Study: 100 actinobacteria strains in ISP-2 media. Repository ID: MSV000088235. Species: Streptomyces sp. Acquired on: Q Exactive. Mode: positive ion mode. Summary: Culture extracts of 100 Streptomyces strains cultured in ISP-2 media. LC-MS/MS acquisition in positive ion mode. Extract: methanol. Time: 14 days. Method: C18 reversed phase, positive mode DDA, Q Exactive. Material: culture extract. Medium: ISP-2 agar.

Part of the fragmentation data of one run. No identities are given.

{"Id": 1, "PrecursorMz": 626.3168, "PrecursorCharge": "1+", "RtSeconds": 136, "mz": [116.0706, 141.1021, 169.0972, 185.0920, 186.0873, 200.1393, 213.0869, 228.1342, 229.1547, 266.1135, 283.1399, 284.1241, 299.1711, 343.1610, 353.1454, 368.2289, 370.1724, 380.1566, 381.1402, 396.2242, 398.1669, 399.1705, 414.1984, 466.2295, 483.2555, 484.2618, 493.2395, 494.2244, 511.2174, 511.2508, 512.2562, 529.2269, 609.2882], "I": [0.083, 0.041, 0.081, 0.116, 0.107, 0.111, 0.182, 0.180, 0.057, 0.153, 0.192, 0.312, 0.039, 0.054, 0.094, 0.060, 0.061, 0.074, 0.219, 0.272, 1.000, 0.115, 0.044, 0.159, 0.208, 0.031, 0.048, 0.173, 0.048, 0.801, 0.114, 0.090, 0.065]}

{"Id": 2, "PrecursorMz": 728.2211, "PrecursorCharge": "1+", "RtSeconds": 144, "mz": [213.0319, 229.0273, 280.0382, 287.0198, 298.0353, 299.0197, 310.0343, 324.0527, 325.0595, 326.0671, 327.0750, 337.0593, 342.0621, 343.0648, 353.0536, 380.0647, 381.0730, 382.0780, 395.0816, 397.0681, 397.0958, 398.0758, 399.0812, 413.0905, 441.0855, 454.1169, 459.0966, 484.1275, 507.1038, 511.1132, 512.1184, 528.1414, 529.1462, 710.2108, 711.2128, 728.2214], "I": [0.069, 0.059, 0.066, 0.173, 0.058, 0.059, 0.067, 0.071, 0.106, 0.126, 0.176, 0.089, 0.677, 0.057, 0.058, 0.082, 0.350, 0.062, 0.069, 0.056, 0.064, 0.584, 0.073, 0.391, 0.360, 0.082, 0.103, 0.083, 0.113, 0.393, 0.096, 0.849, 0.229, 0.265, 0.068, 1.000]}

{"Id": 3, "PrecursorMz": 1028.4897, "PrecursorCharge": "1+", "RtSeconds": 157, "mz": [129.1022, 186.1237, 187.0713, 240.1338, 244.0928, 268.1291, 297.1557, 301.1140, 315.1662, 325.1506, 354.1776, 426.1980, 436.1822, 444.2084, 454.1932, 493.2044, 511.2147, 518.2817, 575.3033, 621.2992, 630.2729, 639.3101, 704.3449, 740.3563, 750.3417, 751.3447, 761.3670, 768.3521, 769.3558, 869.4008, 879.3824, 897.3942, 898.3978, 915.4062, 1010.4785, 1028.4890], "I": [0.355, 0.350, 0.152, 0.030, 0.229, 0.116, 0.084, 0.057, 0.079, 0.197, 0.030, 0.086, 0.031, 0.068, 0.178, 0.075, 0.146, 0.103, 0.223, 0.102, 0.033, 0.054, 0.033, 0.043, 0.210, 0.039, 0.058, 0.396, 0.073, 0.041, 0.042, 0.312, 0.051, 0.036, 0.103, 1.000]}

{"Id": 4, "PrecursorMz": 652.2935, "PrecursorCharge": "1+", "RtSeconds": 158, "mz": [120.0808, 177.1023, 205.0971, 217.1184, 219.1339, 230.0770, 233.1648, 241.0930, 245.1132, 261.1598, 262.1186, 269.0881, 275.1027, 286.1400, 287.0986, 314.1710, 320.1241, 331.1401, 332.1240, 337.1509, 343.1407, 347.2079, 355.1608, 359.1351, 371.1350, 375.2023, 388.1619, 389.1445, 406.1721, 416.1565, 434.1670, 474.2348, 501.2457, 502.2285, 519.2565, 529.2404], "I": [1.000, 0.134, 0.135, 0.112, 0.196, 0.151, 0.254, 0.152, 0.125, 0.250, 0.702, 0.488, 0.187, 0.120, 0.250, 0.728, 0.207, 0.186, 0.162, 0.123, 0.115, 0.184, 0.311, 0.159, 0.288, 0.122, 0.553, 0.244, 0.586, 0.469, 0.430, 0.272, 0.174, 0.215, 0.382, 0.241]}

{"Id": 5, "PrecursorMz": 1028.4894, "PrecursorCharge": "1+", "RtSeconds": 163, "mz": [129.1022, 132.1019, 186.1237, 187.0714, 195.1128, 211.1077, 240.1341, 244.0929, 268.1294, 297.1554, 301.1151, 315.1667, 325.1509, 354.1782, 426.1978, 444.2100, 454.1936, 493.2053, 511.2144, 518.2827, 575.3036, 621.2995, 630.2731, 639.3111, 740.3546, 750.3410, 751.3463, 761.3662, 768.3524, 769.3563, 879.3865, 897.3941, 898.4001, 1010.4764, 1011.4786, 1028.4895], "I": [0.334, 0.038, 0.371, 0.187, 0.033, 0.037, 0.033, 0.217, 0.120, 0.083, 0.042, 0.064, 0.224, 0.039, 0.099, 0.065, 0.253, 0.070, 0.140, 0.101, 0.224, 0.098, 0.049, 0.050, 0.052, 0.245, 0.036, 0.034, 0.415, 0.057, 0.058, 0.278, 0.044, 0.102, 0.039, 1.000]}

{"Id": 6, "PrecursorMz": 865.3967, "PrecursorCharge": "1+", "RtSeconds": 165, "mz": [136.0757, 143.1178, 148.0605, 171.1126, 180.0653, 183.1129, 193.0969, 199.1077, 215.1390, 221.0924, 239.1027, 245.1132, 246.1166, 272.1605, 278.1133, 296.1239, 304.1290, 322.1397, 332.1234, 346.1609, 350.1347, 351.1380, 363.2030, 389.1459, 390.1683, 407.1561, 408.1590, 435.2242, 474.2361, 492.2453, 505.1934, 520.2399, 603.2778, 621.2882], "I": [0.383, 0.032, 0.043, 0.048, 0.050, 0.073, 0.060, 0.078, 0.205, 0.043, 0.049, 0.790, 0.032, 0.346, 0.071, 0.039, 0.052, 0.179, 0.051, 0.381, 0.406, 0.042, 0.039, 0.156, 0.037, 1.000, 0.114, 0.044, 0.061, 0.125, 0.037, 0.149, 0.071, 0.165]}

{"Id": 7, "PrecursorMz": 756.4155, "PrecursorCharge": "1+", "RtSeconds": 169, "mz": [155.0814, 162.0762, 169.1336, 197.1284, 213.1598, 215.1392, 217.1185, 229.1549, 243.1335, 254.1496, 256.1289, 261.1444, 278.1019, 284.1240, 285.1270, 300.1560, 310.1755, 342.2022, 355.1971, 365.1816, 369.2134, 379.1982, 383.1924, 384.1951, 397.2083, 398.2116, 468.2817, 469.2852, 478.2668, 496.2766, 497.2785, 550.3232, 567.3500, 595.3446, 657.3453, 756.4141], "I": [0.072, 0.162, 0.150, 0.165, 0.055, 0.083, 0.066, 0.091, 0.070, 0.065, 0.075, 0.120, 0.076, 0.915, 0.063, 0.156, 0.055, 0.063, 0.156, 0.076, 0.314, 0.062, 0.812, 0.082, 0.987, 0.101, 0.624, 0.062, 0.152, 1.000, 0.161, 0.060, 0.261, 0.216, 0.199, 0.569]}

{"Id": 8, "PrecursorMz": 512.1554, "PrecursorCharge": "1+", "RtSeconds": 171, "mz": [110.0714, 128.0706, 193.0495, 232.0970, 252.1230, 278.1024, 279.1060, 512.1555], "I": [0.056, 0.156, 0.103, 0.032, 0.127, 1.000, 0.075, 0.044]}

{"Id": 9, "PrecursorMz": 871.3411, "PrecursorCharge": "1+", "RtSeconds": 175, "mz": [155.0817, 284.1241, 285.1271, 369.2133, 397.2081, 398.2120, 468.2825, 496.2766, 497.2795, 526.1902, 543.2136, 610.3201, 653.2172, 657.3452, 658.3483, 738.3056, 766.3011, 791.3349, 792.3184, 809.3436, 810.3420, 835.3214, 836.3086, 853.3337, 854.3348, 871.3439], "I": [0.044, 0.223, 0.032, 0.088, 0.221, 0.061, 0.046, 0.093, 0.051, 0.094, 0.092, 0.034, 0.030, 0.150, 0.079, 0.046, 0.037, 0.033, 0.123, 0.279, 0.057, 0.049, 0.077, 0.998, 0.252, 1.000]}

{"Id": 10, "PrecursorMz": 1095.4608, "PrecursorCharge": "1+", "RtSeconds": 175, "mz": [162.0551, 179.0815, 183.1129, 310.1397, 318.1449, 322.1033, 344.1607, 361.1869, 372.1555, 389.1821, 390.1857, 504.2091, 505.2133, 595.2144, 613.2267, 631.2349, 778.3028, 795.3313, 813.3416, 814.3441, 831.3521, 832.3551], "I": [0.057, 0.166, 0.335, 0.036, 0.065, 0.061, 0.118, 0.046, 0.089, 1.000, 0.091, 0.476, 0.053, 0.060, 0.072, 0.051, 0.036, 0.095, 0.434, 0.071, 0.826, 0.174]}

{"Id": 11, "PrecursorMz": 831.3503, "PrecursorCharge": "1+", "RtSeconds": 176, "mz": [140.0705, 155.1177, 162.0551, 179.0815, 183.1128, 212.1030, 213.1230, 229.1549, 245.1132, 290.1493, 305.0768, 310.1392, 318.1446, 322.1028, 326.2074, 344.1606, 361.1858, 372.1552, 389.1820, 390.1852, 407.1559, 425.1665, 433.1723, 489.1471, 504.2090, 505.2130, 568.2042, 578.1880, 595.2149, 596.1986, 613.2227, 778.3045, 795.3295, 813.3409, 814.3424, 831.3466], "I": [0.033, 0.036, 0.184, 0.452, 1.000, 0.037, 0.037, 0.094, 0.046, 0.074, 0.045, 0.083, 0.111, 0.072, 0.037, 0.342, 0.062, 0.148, 0.944, 0.103, 0.082, 0.056, 0.070, 0.034, 0.375, 0.048, 0.046, 0.051, 0.092, 0.055, 0.090, 0.033, 0.073, 0.176, 0.034, 0.128]}

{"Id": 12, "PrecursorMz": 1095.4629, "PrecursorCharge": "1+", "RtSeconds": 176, "mz": [162.0551, 179.0816, 183.1129, 229.1548, 310.1403, 318.1447, 322.1032, 328.1502, 344.1604, 361.1876, 372.1559, 389.1821, 390.1856, 407.1567, 433.1720, 504.2091, 505.2124, 595.2145, 596.1998, 613.2256, 631.2364, 778.3040, 795.3299, 813.3427, 814.3416, 831.3524, 832.3547, 849.3579], "I": [0.051, 0.159, 0.347, 0.031, 0.037, 0.062, 0.052, 0.032, 0.106, 0.053, 0.074, 1.000, 0.079, 0.034, 0.036, 0.507, 0.059, 0.058, 0.038, 0.052, 0.056, 0.046, 0.108, 0.419, 0.069, 0.834, 0.168, 0.048]}

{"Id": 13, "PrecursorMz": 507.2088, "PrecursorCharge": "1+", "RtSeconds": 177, "mz": [120.0808, 180.1019, 236.1392, 277.1548, 278.1582], "I": [0.061, 0.126, 0.031, 1.000, 0.100]}

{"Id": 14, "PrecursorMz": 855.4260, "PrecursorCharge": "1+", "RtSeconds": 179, "mz": [116.0707, 126.0550, 195.1127, 213.1233, 310.1761, 350.1342, 407.2289, 408.2324, 447.1880], "I": [0.036, 0.035, 0.080, 0.408, 0.246, 0.054, 1.000, 0.132, 0.054]}

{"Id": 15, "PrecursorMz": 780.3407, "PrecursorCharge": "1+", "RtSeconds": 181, "mz": [179.0815, 183.1128, 318.1448, 322.1036, 323.0876, 344.1607, 346.1402, 372.1552, 389.1819, 390.1856, 433.1719, 461.1673, 504.2089, 505.2124], "I": [0.077, 0.279, 0.031, 0.045, 0.031, 0.115, 0.036, 0.110, 0.305, 0.038, 0.083, 0.035, 1.000, 0.133]}

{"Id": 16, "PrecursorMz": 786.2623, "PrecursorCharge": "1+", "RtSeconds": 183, "mz": [120.0808, 129.1020, 213.1229, 215.1391, 229.1543, 230.1132, 280.0376, 285.0532, 287.0196, 287.0685, 297.0529, 310.0351, 313.0483, 325.0592, 326.0428, 326.0667, 327.0748, 342.0618, 353.0547, 366.0853, 380.0649, 381.0729, 382.0788, 398.0757, 399.0797, 454.1173, 471.1325, 472.1351, 484.1278, 499.1276, 511.1125, 517.1359, 528.1412, 529.1471, 768.2499, 786.2630], "I": [0.047, 0.064, 0.084, 0.047, 0.064, 0.126, 0.056, 0.056, 0.087, 0.114, 0.132, 0.056, 0.183, 0.092, 0.052, 0.080, 0.114, 0.371, 0.061, 0.056, 0.059, 0.378, 0.083, 0.579, 0.067, 0.115, 0.298, 0.053, 0.054, 0.375, 0.302, 0.054, 1.000, 0.258, 0.122, 0.381]}

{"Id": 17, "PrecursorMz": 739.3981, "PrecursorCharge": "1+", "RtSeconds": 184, "mz": [116.0707, 173.0922, 183.1493, 184.1079, 185.0920, 195.0765, 201.1229, 203.1389, 211.1442, 212.1028, 213.0869, 220.1445, 229.1182, 229.1548, 266.1495, 298.1761, 307.1765, 308.1605, 309.1627, 312.1918, 325.1871, 326.1712, 328.1495, 344.1820, 393.2505, 397.2079, 411.2603, 415.2186, 416.2210, 439.2553, 520.2398, 528.3024, 537.2672, 625.3574, 633.3226, 739.3982], "I": [0.063, 0.045, 0.057, 0.043, 0.068, 0.163, 0.048, 0.159, 0.055, 0.530, 0.528, 0.056, 0.058, 0.064, 0.193, 0.045, 0.241, 0.862, 0.075, 0.047, 1.000, 0.598, 0.041, 0.041, 0.040, 0.158, 0.070, 0.959, 0.095, 0.042, 0.055, 0.130, 0.052, 0.044, 0.067, 0.109]}

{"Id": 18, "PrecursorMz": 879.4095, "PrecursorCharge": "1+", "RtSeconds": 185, "mz": [136.0757, 162.0761, 171.1128, 193.0972, 199.1077, 215.1391, 221.0920, 239.1025, 259.1289, 260.1324, 272.1605, 278.1134, 322.1399, 332.1245, 350.1348, 360.1766, 363.2030, 389.1459, 407.1562, 408.1599, 474.2343, 492.2455, 520.2403, 603.2774, 621.2880], "I": [0.307, 0.137, 0.076, 0.061, 0.081, 0.165, 0.039, 0.044, 1.000, 0.059, 0.235, 0.052, 0.156, 0.032, 0.306, 0.307, 0.031, 0.104, 0.714, 0.079, 0.049, 0.104, 0.107, 0.053, 0.117]}

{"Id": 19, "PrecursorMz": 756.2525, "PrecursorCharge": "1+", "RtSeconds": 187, "mz": [241.0633, 257.0582, 264.0430, 280.0378, 287.0198, 310.0341, 324.0508, 325.0594, 326.0667, 327.0751, 337.0598, 342.0620, 343.0656, 353.0535, 380.0643, 381.0729, 382.0792, 394.0790, 397.0673, 398.0757, 399.0793, 425.1267, 441.1222, 442.1247, 454.1172, 469.1168, 470.1201, 484.1276, 487.1270, 511.1130, 512.1178, 528.1413, 529.1465, 535.1356, 738.2418, 756.2520], "I": [0.055, 0.058, 0.046, 0.044, 0.111, 0.049, 0.059, 0.131, 0.127, 0.108, 0.076, 0.499, 0.053, 0.066, 0.078, 0.367, 0.072, 0.045, 0.051, 0.646, 0.068, 0.054, 0.319, 0.048, 0.055, 0.264, 0.047, 0.070, 0.060, 0.383, 0.077, 1.000, 0.274, 0.081, 0.184, 0.689]}

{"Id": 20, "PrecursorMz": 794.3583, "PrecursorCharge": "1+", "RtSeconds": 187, "mz": [179.0813, 183.1128, 213.1232, 245.1128, 318.1444, 322.1030, 344.1600, 372.1548, 389.1819, 433.1716, 461.1658, 504.2089, 505.2120], "I": [0.069, 0.270, 0.033, 0.071, 0.035, 0.053, 0.104, 0.112, 0.292, 0.093, 0.036, 1.000, 0.162]}

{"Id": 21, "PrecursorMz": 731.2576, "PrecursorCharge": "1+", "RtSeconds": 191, "mz": [271.0738, 280.0376, 287.0197, 298.0356, 307.0484, 308.0325, 309.0649, 310.0344, 324.0516, 325.0589, 326.0659, 327.0745, 342.0621, 343.0656, 353.0544, 366.0854, 380.0649, 398.0758, 400.1314, 416.1269, 444.1226, 445.1175, 472.1000, 489.1305, 490.1355, 515.1097, 521.1550, 549.1515, 713.2474, 714.2497, 731.2573], "I": [0.033, 0.046, 0.125, 0.049, 0.036, 0.031, 0.034, 0.048, 0.066, 0.142, 0.048, 0.038, 0.464, 0.046, 0.033, 0.032, 0.051, 0.124, 0.054, 0.094, 0.045, 0.044, 0.059, 1.000, 0.212, 0.031, 0.039, 0.080, 0.139, 0.039, 0.576]}

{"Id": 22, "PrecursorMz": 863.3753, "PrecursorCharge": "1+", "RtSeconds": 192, "mz": [129.1019, 155.1180, 162.0550, 179.0815, 183.1128, 229.1546, 279.1332, 290.1496, 318.1443, 322.1031, 323.0872, 324.1551, 344.1610, 361.1870, 372.1556, 376.1846, 389.1819, 390.1840, 407.1906, 421.1713, 433.1710, 439.1829, 457.1937, 461.1662, 504.2092, 505.2101, 609.2292, 610.2167, 627.2431, 726.3096, 738.3050, 792.3148, 809.3480, 827.3586, 828.3586, 845.3663], "I": [0.046, 0.043, 0.147, 0.334, 0.771, 0.054, 0.049, 0.042, 0.120, 0.065, 0.055, 0.157, 0.268, 0.076, 0.145, 0.053, 1.000, 0.115, 0.046, 0.096, 0.091, 0.068, 0.057, 0.044, 0.562, 0.106, 0.090, 0.042, 0.064, 0.078, 0.060, 0.060, 0.181, 0.346, 0.090, 0.122]}

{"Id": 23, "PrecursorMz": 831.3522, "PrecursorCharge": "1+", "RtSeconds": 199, "mz": [155.0815, 167.0816, 172.1080, 183.1127, 188.0704, 205.0973, 243.1341, 256.1292, 284.1241, 285.1282, 300.1552, 301.1504, 310.1032, 318.1814, 353.1458, 367.1241, 369.2133, 379.1978, 385.1364, 389.1829, 397.2082, 398.2104, 399.1508, 466.2299, 496.1649, 504.2083, 512.2348, 514.1774, 583.2862, 601.2982, 602.3010, 609.2511, 627.2617], "I": [0.213, 0.053, 0.055, 0.076, 0.042, 0.133, 0.054, 0.114, 1.000, 0.045, 0.057, 0.056, 0.067, 0.137, 0.064, 0.053, 0.118, 0.030, 0.082, 0.066, 0.546, 0.039, 0.056, 0.038, 0.061, 0.036, 0.057, 0.271, 0.047, 0.344, 0.043, 0.031, 0.219]}

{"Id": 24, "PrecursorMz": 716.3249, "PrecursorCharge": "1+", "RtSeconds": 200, "mz": [116.0705, 129.1022, 155.0815, 159.0917, 183.1493, 185.0920, 187.0713, 188.0703, 196.0600, 205.0972, 211.1439, 213.0870, 215.1391, 243.1342, 252.0981, 256.1297, 270.1085, 284.1241, 300.1556, 300.1916, 318.1811, 340.1253, 353.1458, 371.1558, 381.1403, 397.2084, 399.1511, 399.1778, 400.1546, 415.1827, 466.2298, 467.2131, 484.2402, 494.2257, 512.2350, 513.2385], "I": [0.051, 0.034, 0.079, 0.044, 0.072, 0.194, 0.080, 0.100, 0.043, 0.175, 0.054, 0.353, 0.047, 0.045, 0.137, 0.032, 0.341, 0.283, 0.058, 0.031, 0.204, 0.046, 0.049, 0.211, 0.142, 0.158, 1.000, 0.031, 0.081, 0.031, 0.031, 0.033, 0.156, 0.056, 0.532, 0.080]}

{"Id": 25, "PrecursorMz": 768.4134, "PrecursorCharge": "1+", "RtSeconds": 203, "mz": [175.0868, 187.1076, 199.1076, 215.1031, 215.1391, 216.1427, 227.1026, 228.1062, 244.1292, 312.1917, 328.2231, 340.1867, 341.1901, 395.2265, 409.2083, 437.2033, 441.1977, 455.2137, 526.2869, 554.2814, 554.3192], "I": [0.030, 0.041, 0.094, 0.031, 0.578, 0.031, 1.000, 0.054, 0.112, 0.095, 0.141, 0.864, 0.079, 0.052, 0.051, 0.048, 0.198, 0.242, 0.139, 0.120, 0.128]}

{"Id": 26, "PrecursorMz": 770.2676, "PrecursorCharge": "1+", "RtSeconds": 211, "mz": [255.0787, 264.0429, 271.0734, 280.0381, 287.0198, 298.0352, 309.0656, 324.0517, 325.0590, 326.0432, 326.0666, 327.0750, 337.0597, 342.0620, 353.0531, 354.0612, 380.0649, 381.0728, 382.0795, 397.0674, 398.0757, 399.0793, 439.1431, 454.1169, 455.1377, 483.1325, 484.1289, 501.1429, 511.1132, 512.1176, 528.1412, 529.1467, 549.1511, 752.2580, 753.2614, 770.2678], "I": [0.034, 0.049, 0.047, 0.038, 0.111, 0.036, 0.036, 0.047, 0.113, 0.037, 0.101, 0.107, 0.053, 0.413, 0.063, 0.043, 0.065, 0.357, 0.078, 0.035, 0.610, 0.074, 0.034, 0.058, 0.251, 0.246, 0.064, 0.052, 0.350, 0.057, 1.000, 0.299, 0.069, 0.140, 0.036, 0.697]}

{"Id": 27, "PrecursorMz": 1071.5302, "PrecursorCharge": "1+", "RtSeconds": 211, "mz": [155.0815, 237.1234, 246.1448, 268.1655, 325.1872, 345.1042, 369.1772, 387.1874, 400.2191, 401.2219, 413.1664, 428.1406, 440.1779, 458.1882, 513.3038, 523.2139, 524.1977, 541.2247, 559.2355, 609.2886, 626.3145, 636.2977, 644.3256, 654.3094, 672.3192], "I": [0.094, 0.059, 0.081, 0.167, 0.058, 0.082, 0.069, 0.043, 1.000, 0.084, 0.044, 0.060, 0.032, 0.079, 0.071, 0.036, 0.059, 0.127, 0.065, 0.047, 0.038, 0.036, 0.033, 0.085, 0.050]}

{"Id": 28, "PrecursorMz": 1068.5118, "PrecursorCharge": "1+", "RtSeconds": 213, "mz": [175.1191, 183.1494, 229.1549, 230.1142, 483.2576, 500.2829, 501.2873, 1068.5107], "I": [0.257, 0.034, 0.034, 0.031, 0.083, 1.000, 0.079, 0.759]}

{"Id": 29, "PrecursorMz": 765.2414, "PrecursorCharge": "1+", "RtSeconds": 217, "mz": [187.0165, 280.0382, 287.0202, 287.0469, 298.0355, 305.0579, 307.0488, 308.0328, 309.0645, 310.0347, 315.0407, 324.0518, 325.0593, 326.0430, 326.0663, 327.0747, 331.0371, 342.0623, 343.0658, 353.0544, 380.0653, 380.1352, 398.0760, 434.1165, 445.1169, 450.1111, 472.0995, 478.1059, 489.1308, 490.1354, 515.1096, 555.1406, 583.1364, 747.2314, 748.2329, 765.2417], "I": [0.051, 0.068, 0.145, 0.055, 0.064, 0.059, 0.035, 0.034, 0.038, 0.063, 0.035, 0.066, 0.182, 0.039, 0.050, 0.044, 0.109, 0.508, 0.045, 0.048, 0.064, 0.050, 0.146, 0.053, 0.068, 0.116, 0.057, 0.061, 1.000, 0.209, 0.035, 0.042, 0.077, 0.139, 0.038, 0.500]}

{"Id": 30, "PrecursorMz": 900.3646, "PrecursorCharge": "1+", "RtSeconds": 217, "mz": [121.9571, 125.0598, 157.0855, 193.8876, 325.0591, 326.0634, 327.0738, 342.0614, 354.0614, 365.1516, 381.0732, 381.1460, 383.1596, 398.0760, 398.1501, 399.0793, 399.1592, 511.1143, 512.1186, 528.1414, 529.1468, 530.1513, 567.2261, 584.2275, 585.2364, 595.2202, 612.2232, 613.2318, 753.6259, 785.4517, 795.5210, 864.3438, 882.3556, 883.3621, 884.0577, 900.3680], "I": [0.030, 0.047, 0.033, 0.032, 0.044, 0.031, 0.042, 0.036, 0.035, 0.036, 0.187, 0.074, 0.030, 0.294, 0.057, 0.050, 0.039, 0.196, 0.037, 1.000, 0.279, 0.033, 0.043, 0.046, 0.101, 0.139, 0.090, 0.272, 0.031, 0.053, 0.032, 0.045, 0.502, 0.131, 0.036, 0.499]}
